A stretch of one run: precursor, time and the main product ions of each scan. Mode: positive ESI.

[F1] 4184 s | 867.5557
strong (>30%): 493.6539 491.5350 473.5363 809.6891 782.7774 849.9470 492.5820 807.7891
medium (5-30%): 850.7333 849.0679 340.0323 553.6672 183.9684 806.9005 808.6666 552.6798 610.6785 599.7042 341.9981 684.6710 839.9243 341.0964

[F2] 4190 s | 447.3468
strong (>30%): 289.0760 141.0295 307.1517
medium (5-30%): 85.0431 99.0515 148.9303
weak (<5%): 431.1444

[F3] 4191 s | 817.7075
strong (>30%): 183.9992
medium (5-30%): 799.8180 185.0022 186.0231

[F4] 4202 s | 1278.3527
strong (>30%): 355.0453 429.1168 356.0587 430.0704 503.0540 280.9851 341.0370 431.0927 504.2064 357.0302
medium (5-30%): 505.2004 1260.3282 298.9885 415.0944 324.9512 1261.2678 358.9900 342.0128 343.0404 1218.2289 344.9512 1244.4883

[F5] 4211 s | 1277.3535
strong (>30%): 355.1589 1260.4663 1242.3383 503.0585 504.1766 429.2857 356.1609 430.2288 281.1076 341.1606 1259.5039
medium (5-30%): 669.8899 342.1747 415.1856 325.1096 282.1227 369.1017 1131.3308 641.7673 326.2831 416.3598 1219.4264

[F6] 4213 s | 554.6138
strong (>30%): 535.8958

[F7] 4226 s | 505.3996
strong (>30%): 487.5559
medium (5-30%): 447.3112 488.4492 445.3902 193.1560 337.3884 408.4798 417.2493 411.3144 442.4884 281.1884 179.0492
weak (<5%): 111.1221 496.1917 309.3044 159.1606 463.5528 461.5149 489.1892 378.2900 377.4479 432.3350

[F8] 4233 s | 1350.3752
strong (>30%): 429.0957 355.0895 430.1082 341.0501 356.0826 325.0497 503.1559
medium (5-30%): 281.0539 1333.4706 342.1392 504.2325 1334.4717 725.2016 359.0199 401.1278 1291.2898 327.0510 344.9352 415.2223 360.0417 577.3793 740.8300

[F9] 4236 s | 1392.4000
strong (>30%): 1375.1439 1333.4437
medium (5-30%): 1335.4834 768.0615 1039.4637 1347.0509 951.9241 1375.9430 1305.4922 1249.3702 1330.5769 976.9320 911.0109 764.0960 1137.4612 782.5527 850.2103 783.7993 1109.9133 703.0220 1004.1487 1157.8011

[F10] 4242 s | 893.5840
strong (>30%): 519.5922 501.5231
medium (5-30%): 876.1404 808.8203 875.0989 833.8293 524.6912 340.0244 552.5936
weak (<5%): 636.6301 184.0428 819.6831 624.6050 431.6829 610.5867

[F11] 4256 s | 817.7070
strong (>30%): 183.9594 799.8260
medium (5-30%): 184.9348 185.9448
weak (<5%): 560.5677 799.1379

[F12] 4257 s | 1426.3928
strong (>30%): 429.1656 355.0945 430.1535 341.1050 431.1919
medium (5-30%): 503.2069 357.1732 342.0808 504.2162 1366.2627 356.2093 505.1414 797.6564 1409.3279 343.0021 577.2921 325.0595 359.0226 1408.3673 415.0853 1396.8859 578.2078

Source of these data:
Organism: Homo sapiens
Mass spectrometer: LTQ Orbitrap Velos
Study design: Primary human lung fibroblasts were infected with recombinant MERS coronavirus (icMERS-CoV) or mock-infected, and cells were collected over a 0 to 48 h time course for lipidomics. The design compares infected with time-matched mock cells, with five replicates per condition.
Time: 0 h
Treatment: mock infection (no virus)
Method: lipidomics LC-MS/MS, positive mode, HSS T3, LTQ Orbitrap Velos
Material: primary lung fibroblasts
Data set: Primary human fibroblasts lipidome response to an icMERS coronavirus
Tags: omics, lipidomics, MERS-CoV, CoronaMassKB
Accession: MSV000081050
